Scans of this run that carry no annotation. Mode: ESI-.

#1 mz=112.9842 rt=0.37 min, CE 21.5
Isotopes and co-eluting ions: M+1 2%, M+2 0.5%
(112.9843, 10)
(69.5402, 3)
(68.9943, 100)

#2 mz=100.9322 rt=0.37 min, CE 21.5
(100.9322, 100)
(83.9292, 1)
(71.0088, 1)
(71.0047, 2)
(53.0179, 1)
(52.9728, 1)

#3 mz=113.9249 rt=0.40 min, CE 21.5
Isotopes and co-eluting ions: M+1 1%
(113.9249, 100)
(97.9299, 11)
(85.0751, 1)
(78.9378, 2)
(69.9976, 17)
(68.9942, 21)

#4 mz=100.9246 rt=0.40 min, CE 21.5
(101.0226, 1)
(100.9658, 1)
(100.9322, 100)
(100.9246, 77)
(100.9027, 1)
(100.8970, 1)
(99.9244, 48)

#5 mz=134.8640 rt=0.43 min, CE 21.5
(134.8642, 100)
(117.9246, 3)
(117.9175, 8)
(99.9245, 2)

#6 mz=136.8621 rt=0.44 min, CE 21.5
(136.8617, 100)
(99.9237, 6)
(93.0445, 6)
(93.0331, 25)

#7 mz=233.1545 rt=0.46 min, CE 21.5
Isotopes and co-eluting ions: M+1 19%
(233.1543, 100)
(188.9426, 2)
(173.8845, 1)
(118.9426, 1)
(83.0486, 3)

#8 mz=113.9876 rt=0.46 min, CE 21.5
(113.9877, 15)
(101.9531, 7)
(97.9299, 70)
(70.9244, 42)
(69.9976, 87)
(68.9942, 100)

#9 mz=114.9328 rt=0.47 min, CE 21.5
(114.9327, 100)
(99.9244, 68)
(97.9298, 9)
(68.9943, 7)

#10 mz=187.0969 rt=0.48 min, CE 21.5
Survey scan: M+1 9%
(187.0969, 100)
(159.8926, 18)
(158.8922, 16)
(143.8976, 11)
(142.8968, 11)
(125.0958, 49)
(113.9249, 16)
(99.9244, 12)
(70.9435, 7)
(70.9393, 14)

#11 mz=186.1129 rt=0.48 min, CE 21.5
(186.1128, 100)
(158.8918, 29)
(142.8964, 12)
(141.9030, 10)
(139.8879, 15)
(127.8878, 8)
(125.0959, 86)
(99.9243, 13)
(70.9231, 40)
(63.9750, 7)

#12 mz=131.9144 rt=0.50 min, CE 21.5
(115.9194, 100)
(100.9321, 7)
(99.9243, 19)

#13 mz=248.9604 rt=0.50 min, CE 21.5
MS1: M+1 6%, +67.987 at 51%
(248.9598, 84)
(227.9334, 33)
(154.9740, 32)
(112.9841, 65)
(80.0997, 29)
(71.0074, 61)
(71.0033, 100)
(68.8797, 30)

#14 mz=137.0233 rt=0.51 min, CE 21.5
(137.0232, 100)
(93.0334, 99)
(70.8838, 85)

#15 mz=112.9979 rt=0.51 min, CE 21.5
(68.9942, 100)

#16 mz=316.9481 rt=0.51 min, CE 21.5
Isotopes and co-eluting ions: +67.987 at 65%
(86.2412, 14)
(78.8576, 12)
(76.0763, 12)
(70.4959, 100)
(65.2557, 15)
(61.1706, 11)
(54.6011, 12)
(53.6602, 14)

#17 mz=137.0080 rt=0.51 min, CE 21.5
(93.0330, 100)

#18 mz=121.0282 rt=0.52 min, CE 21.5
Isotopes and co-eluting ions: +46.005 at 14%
(121.0282, 100)
(100.9244, 10)
(69.9908, 62)

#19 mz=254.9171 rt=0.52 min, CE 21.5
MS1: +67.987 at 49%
(101.5852, 27)
(71.1583, 40)
(71.1552, 66)
(71.1516, 100)
(71.1464, 36)

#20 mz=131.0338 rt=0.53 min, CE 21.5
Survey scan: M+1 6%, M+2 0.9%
(131.0339, 13)
(113.9249, 100)
(99.9242, 78)
(87.0435, 38)

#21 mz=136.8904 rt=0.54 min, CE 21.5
(136.8906, 100)
(118.9232, 4)
(93.0331, 19)
(92.9919, 3)
(83.9282, 3)

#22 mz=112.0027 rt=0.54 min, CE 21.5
(68.9942, 100)

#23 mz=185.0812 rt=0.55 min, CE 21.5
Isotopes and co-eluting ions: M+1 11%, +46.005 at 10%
(185.0814, 55)
(156.8937, 80)
(141.0912, 100)
(140.8988, 53)
(139.8890, 19)
(127.1104, 13)
(99.9244, 23)
(97.9296, 16)
(97.8654, 13)

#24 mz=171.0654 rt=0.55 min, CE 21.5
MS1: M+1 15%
(171.0654, 53)
(144.9527, 13)
(127.0750, 100)
(115.9196, 17)
(114.9327, 39)
(113.9247, 30)
(97.9299, 30)

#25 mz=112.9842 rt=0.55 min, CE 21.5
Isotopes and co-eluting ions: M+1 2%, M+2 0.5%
(112.9842, 9)
(68.9942, 100)

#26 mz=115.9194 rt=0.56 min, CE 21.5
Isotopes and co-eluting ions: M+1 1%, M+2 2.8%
(115.9193, 100)
(99.9243, 10)

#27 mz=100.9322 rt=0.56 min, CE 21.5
(100.9321, 100)
(71.0056, 2)

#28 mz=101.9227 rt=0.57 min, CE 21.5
(101.9227, 32)
(99.9244, 100)

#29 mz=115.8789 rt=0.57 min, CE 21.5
(99.9243, 100)

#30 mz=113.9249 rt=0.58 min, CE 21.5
(113.9249, 100)
(97.9299, 13)
(94.8823, 1)
(69.9976, 15)
(68.9942, 19)

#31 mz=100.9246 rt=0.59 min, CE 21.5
(100.9245, 100)
(83.9292, 1)

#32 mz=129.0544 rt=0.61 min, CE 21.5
(115.0729, 8)
(109.0755, 8)
(100.9321, 9)
(99.9244, 42)
(85.0281, 12)
(84.9837, 100)

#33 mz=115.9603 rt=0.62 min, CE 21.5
(115.9585, 6)
(99.9243, 100)
(69.7637, 23)

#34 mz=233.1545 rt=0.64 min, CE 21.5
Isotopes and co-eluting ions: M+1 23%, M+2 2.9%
(233.1542, 100)
(138.9158, 1)
(131.0076, 1)
(83.0489, 2)

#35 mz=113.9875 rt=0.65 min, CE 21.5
(113.9876, 17)
(97.9299, 97)
(69.9976, 86)
(68.9942, 100)

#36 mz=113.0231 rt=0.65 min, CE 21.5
(68.9942, 100)

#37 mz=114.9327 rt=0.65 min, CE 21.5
(114.9327, 100)
(99.9243, 70)
(97.9299, 8)
(68.9942, 5)

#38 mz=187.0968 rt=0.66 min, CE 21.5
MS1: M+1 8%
(187.0969, 100)
(159.8933, 12)
(158.8920, 14)
(143.8979, 11)
(142.8975, 8)
(125.0959, 49)
(113.9248, 16)
(99.9245, 9)
(97.9298, 7)
(70.9403, 17)

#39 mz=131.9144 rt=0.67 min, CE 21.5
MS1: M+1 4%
(115.9194, 100)
(100.9322, 5)
(99.9244, 15)

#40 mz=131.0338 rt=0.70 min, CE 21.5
(131.0337, 13)
(113.9249, 100)
(99.9243, 78)
(98.9380, 8)
(87.0436, 29)
(72.0615, 5)

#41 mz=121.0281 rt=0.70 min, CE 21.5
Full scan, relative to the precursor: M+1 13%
(121.0282, 100)
(101.9221, 5)
(100.9245, 6)

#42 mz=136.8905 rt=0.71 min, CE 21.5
(136.8905, 100)
(93.0332, 18)
(70.0337, 21)
(70.0296, 6)

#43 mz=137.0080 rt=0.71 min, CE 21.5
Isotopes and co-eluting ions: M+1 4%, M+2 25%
(118.9231, 24)
(93.0330, 100)
(54.0459, 17)

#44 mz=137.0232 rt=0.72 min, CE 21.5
(137.0233, 70)
(93.0330, 92)
(70.8878, 41)
(70.8835, 100)
(64.9931, 19)

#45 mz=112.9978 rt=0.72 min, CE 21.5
(68.9942, 100)

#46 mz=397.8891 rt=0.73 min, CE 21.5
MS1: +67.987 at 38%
(382.9178, 10)
(280.0862, 10)
(277.1410, 9)
(241.1158, 9)
(199.7980, 9)
(69.9917, 100)

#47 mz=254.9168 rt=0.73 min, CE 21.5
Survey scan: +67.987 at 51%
(201.1760, 100)

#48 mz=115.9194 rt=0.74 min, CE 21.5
(115.9193, 100)
(99.9243, 11)
(70.3913, 2)

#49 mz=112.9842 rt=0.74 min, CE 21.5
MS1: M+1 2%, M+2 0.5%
(112.9842, 10)
(68.9942, 100)

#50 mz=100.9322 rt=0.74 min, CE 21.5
(100.9321, 100)
(71.0086, 1)
(71.0046, 1)

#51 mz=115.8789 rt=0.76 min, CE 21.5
(115.8799, 5)
(99.9244, 100)

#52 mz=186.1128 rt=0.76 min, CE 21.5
(186.1126, 100)
(158.8922, 10)
(142.8968, 9)
(125.0957, 68)
(99.9244, 9)
(81.0114, 6)

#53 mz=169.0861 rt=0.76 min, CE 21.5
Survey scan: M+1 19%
(169.0862, 38)
(134.8930, 26)
(126.1003, 11)
(125.0960, 100)
(125.0598, 12)
(123.8651, 13)
(103.0642, 12)

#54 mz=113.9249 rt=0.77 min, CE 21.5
(113.9249, 100)
(97.9299, 12)
(96.9109, 1)
(69.9976, 11)
(68.9943, 12)
(62.0256, 1)
(60.9169, 1)
(58.9497, 1)

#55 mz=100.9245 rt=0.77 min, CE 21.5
(100.9245, 100)
(83.9294, 1)
(69.9646, 7)

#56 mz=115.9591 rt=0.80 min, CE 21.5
(99.9244, 100)

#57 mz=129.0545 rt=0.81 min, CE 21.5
(129.0542, 25)
(115.9196, 17)
(99.9242, 77)
(85.0281, 25)
(84.9836, 100)
(84.9370, 19)
(76.9722, 11)

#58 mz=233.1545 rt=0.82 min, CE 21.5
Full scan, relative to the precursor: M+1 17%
(233.1544, 100)
(205.0428, 1)
(188.9424, 1)
(179.9811, 1)
(177.0128, 1)
(139.8940, 2)
(101.9784, 1)
(83.0488, 2)
(78.9082, 1)
(70.9236, 6)

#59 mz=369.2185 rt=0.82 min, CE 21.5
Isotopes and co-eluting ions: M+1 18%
(295.1822, 100)
(257.2576, 85)
(252.1856, 91)
(102.0057, 86)
(50.9385, 77)

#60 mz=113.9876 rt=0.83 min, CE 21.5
(113.9876, 12)
(97.9299, 70)
(69.9976, 89)
(68.9943, 100)

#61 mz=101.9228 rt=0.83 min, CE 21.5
(101.9227, 62)
(99.9244, 100)
(74.9603, 6)

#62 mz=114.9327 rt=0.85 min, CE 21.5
(114.9327, 100)
(102.9874, 3)
(99.9243, 90)
(97.9298, 10)
(71.0486, 7)
(71.0123, 9)
(68.9944, 11)

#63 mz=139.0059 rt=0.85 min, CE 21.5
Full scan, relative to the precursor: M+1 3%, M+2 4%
(139.0058, 100)
(96.9586, 98)

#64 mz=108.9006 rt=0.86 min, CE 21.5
(108.9006, 100)
(97.2647, 1)
(73.1239, 1)
(70.2690, 10)
(54.1132, 1)

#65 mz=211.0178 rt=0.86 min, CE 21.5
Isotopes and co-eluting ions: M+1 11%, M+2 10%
(211.0177, 100)
(131.0602, 5)
(94.9236, 5)
(92.9265, 4)

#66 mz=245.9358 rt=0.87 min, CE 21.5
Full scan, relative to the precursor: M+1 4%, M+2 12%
(245.9357, 19)
(165.9780, 100)

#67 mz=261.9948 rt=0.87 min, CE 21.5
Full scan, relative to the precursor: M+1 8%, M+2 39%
(261.9946, 100)
(219.9835, 1)
(193.9265, 1)
(188.1006, 1)
(163.0326, 1)
(149.9359, 2)
(147.9199, 1)
(135.0440, 1)
(102.9556, 1)
(94.9236, 1)

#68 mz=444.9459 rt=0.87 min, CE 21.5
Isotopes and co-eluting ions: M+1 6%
(444.9456, 100)
(407.1633, 1)
(163.0326, 1)
(118.9930, 1)

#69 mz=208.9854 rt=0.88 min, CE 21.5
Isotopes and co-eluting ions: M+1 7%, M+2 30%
(208.9853, 39)
(173.0081, 15)
(165.0908, 8)
(163.0197, 5)
(142.9975, 17)
(141.0014, 3)
(140.9169, 4)
(111.0076, 7)
(92.9265, 100)

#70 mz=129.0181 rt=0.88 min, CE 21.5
(129.0179, 47)
(110.8606, 23)
(85.0277, 59)
(67.0173, 94)
(61.9868, 88)
(57.0329, 100)

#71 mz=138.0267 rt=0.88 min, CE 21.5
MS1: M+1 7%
(138.0267, 26)
(96.9586, 100)
(94.0365, 23)
(93.0331, 4)

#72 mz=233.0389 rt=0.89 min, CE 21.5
(233.0387, 45)
(205.0435, 100)
(177.0483, 24)
(145.0131, 16)
(129.0181, 60)
(115.0023, 15)
(111.0074, 27)
(99.0073, 38)
(85.0280, 14)
(57.0331, 19)

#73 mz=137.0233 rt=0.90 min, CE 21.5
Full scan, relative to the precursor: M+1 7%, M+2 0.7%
(137.0233, 97)
(93.0331, 100)

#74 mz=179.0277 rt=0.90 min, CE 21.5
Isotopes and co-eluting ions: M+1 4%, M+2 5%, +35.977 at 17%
(179.0275, 100)
(162.0247, 7)
(146.0475, 11)
(145.0396, 2)
(134.8740, 22)
(110.9744, 9)
(94.9236, 5)
(89.0229, 2)
(71.0123, 3)
(59.0123, 3)

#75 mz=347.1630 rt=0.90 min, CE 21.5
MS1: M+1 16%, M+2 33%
(301.1658, 48)
(283.1545, 4)
(210.8420, 8)
(163.0326, 21)
(112.9843, 100)
(104.9522, 5)
(102.9554, 13)
(94.9236, 16)
(92.9267, 10)
(68.9942, 8)

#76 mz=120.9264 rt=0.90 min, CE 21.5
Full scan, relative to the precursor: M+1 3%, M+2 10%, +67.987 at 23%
(61.9869, 100)
(52.0616, 9)

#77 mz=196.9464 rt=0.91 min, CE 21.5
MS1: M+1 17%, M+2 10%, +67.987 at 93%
(165.0184, 8)
(153.0911, 13)
(139.0059, 45)
(137.0232, 5)
(134.0058, 5)
(125.0958, 3)
(112.9843, 100)

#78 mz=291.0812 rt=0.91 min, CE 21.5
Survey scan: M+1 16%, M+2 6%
(291.0839, 17)
(247.0909, 11)
(245.9631, 4)
(219.0957, 16)
(163.0325, 100)
(149.0597, 9)
(96.9206, 3)
(94.9236, 6)
(80.9637, 4)

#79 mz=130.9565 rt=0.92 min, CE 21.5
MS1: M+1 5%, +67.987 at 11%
(115.9194, 67)
(113.9250, 100)
(100.9320, 19)
(99.9241, 9)
(87.0436, 58)
(85.0645, 78)
(69.9995, 9)
(59.0122, 13)
(57.0329, 12)
(50.0566, 10)

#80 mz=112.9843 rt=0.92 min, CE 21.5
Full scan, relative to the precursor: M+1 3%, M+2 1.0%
(112.9844, 12)
(84.9891, 4)
(68.9942, 100)

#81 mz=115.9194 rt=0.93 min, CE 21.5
(115.9193, 100)
(99.9243, 11)

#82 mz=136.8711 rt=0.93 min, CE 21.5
(136.8710, 11)
(93.0331, 100)

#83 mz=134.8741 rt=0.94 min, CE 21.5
(134.8740, 100)
(117.9176, 3)
(61.9867, 3)

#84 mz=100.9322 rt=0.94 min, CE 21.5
(100.9321, 100)
(57.0330, 1)

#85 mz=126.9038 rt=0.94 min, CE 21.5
(126.9037, 100)
(83.0485, 1)

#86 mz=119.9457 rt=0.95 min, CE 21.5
(119.9461, 6)
(71.1536, 10)
(61.9868, 100)

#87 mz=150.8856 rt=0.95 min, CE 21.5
(149.0234, 26)
(136.0155, 16)
(123.0440, 8)
(122.9507, 33)
(121.0281, 8)
(107.0488, 30)
(106.9559, 6)
(106.9053, 75)
(93.0331, 6)
(92.9266, 100)

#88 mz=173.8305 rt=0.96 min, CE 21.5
(173.8304, 100)
(155.0708, 1)
(146.9600, 10)
(129.8780, 11)
(116.9272, 5)
(115.9190, 3)
(111.0802, 3)
(100.9320, 2)
(99.9244, 4)
(57.0331, 6)

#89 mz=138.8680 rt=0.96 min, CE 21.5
(138.8688, 26)
(96.9586, 100)

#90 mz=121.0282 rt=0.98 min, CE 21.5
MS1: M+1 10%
(121.0282, 100)
(71.0074, 1)

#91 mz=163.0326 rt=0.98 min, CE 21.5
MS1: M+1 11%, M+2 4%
(163.0324, 100)
(131.0601, 1)
(119.0488, 1)
(94.9236, 1)
(57.9744, 1)

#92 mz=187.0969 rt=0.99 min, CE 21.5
(187.0968, 100)
(169.0860, 6)
(143.1063, 4)
(143.0490, 51)
(142.8639, 31)
(129.0544, 6)
(125.0959, 39)
(102.9554, 8)
(87.0073, 7)
(59.0124, 2)

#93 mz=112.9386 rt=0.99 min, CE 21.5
(69.9789, 7)
(68.9942, 100)

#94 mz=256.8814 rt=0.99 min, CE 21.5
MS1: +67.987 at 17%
(229.1443, 5)
(219.0599, 4)
(213.1491, 4)
(211.0969, 5)
(188.8931, 51)
(144.9029, 100)
(112.9842, 8)
(104.9524, 7)
(100.9128, 15)
(69.9021, 6)

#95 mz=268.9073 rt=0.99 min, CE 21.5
(251.1288, 9)
(225.1492, 100)
(200.9189, 8)
(156.9286, 25)
(129.0180, 4)
(112.9385, 11)

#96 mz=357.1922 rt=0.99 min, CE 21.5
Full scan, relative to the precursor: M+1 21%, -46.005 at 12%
(293.1664, 33)
(217.0436, 51)
(198.9218, 18)
(188.8930, 30)
(163.0325, 100)
(158.9275, 33)
(156.9287, 31)
(154.9318, 33)
(144.9029, 33)
(125.0595, 95)

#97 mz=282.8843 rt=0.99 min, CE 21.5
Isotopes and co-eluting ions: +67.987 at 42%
(265.1445, 18)
(239.1650, 23)
(239.1295, 6)
(221.1541, 6)
(198.9219, 22)
(179.0273, 6)
(154.9318, 100)
(139.0059, 7)
(125.0596, 12)
(110.9416, 58)

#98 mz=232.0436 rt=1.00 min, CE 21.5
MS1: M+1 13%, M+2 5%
(232.0434, 100)
(168.0812, 1)

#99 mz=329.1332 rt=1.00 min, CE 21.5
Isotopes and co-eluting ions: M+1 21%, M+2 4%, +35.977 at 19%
(329.1326, 4)
(163.0325, 100)

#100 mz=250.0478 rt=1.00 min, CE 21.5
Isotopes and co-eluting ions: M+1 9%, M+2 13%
(250.0477, 100)
(222.0048, 1)
(207.0051, 1)
(204.1234, 1)
(179.9939, 1)
(165.9780, 2)
(163.0323, 1)
(162.0246, 5)
(112.9840, 1)
(57.9742, 6)

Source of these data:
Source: Solanum lycopersicum
Instrument: Thermo Q Exactive Plus Orbitrap
Study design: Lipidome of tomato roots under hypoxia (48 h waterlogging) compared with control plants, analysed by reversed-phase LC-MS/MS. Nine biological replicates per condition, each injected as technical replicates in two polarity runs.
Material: roots
Extract: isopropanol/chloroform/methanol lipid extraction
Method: C30 reversed phase, negative mode
Strain: Moneymaker
Treatment: control (no waterlogging)
Project: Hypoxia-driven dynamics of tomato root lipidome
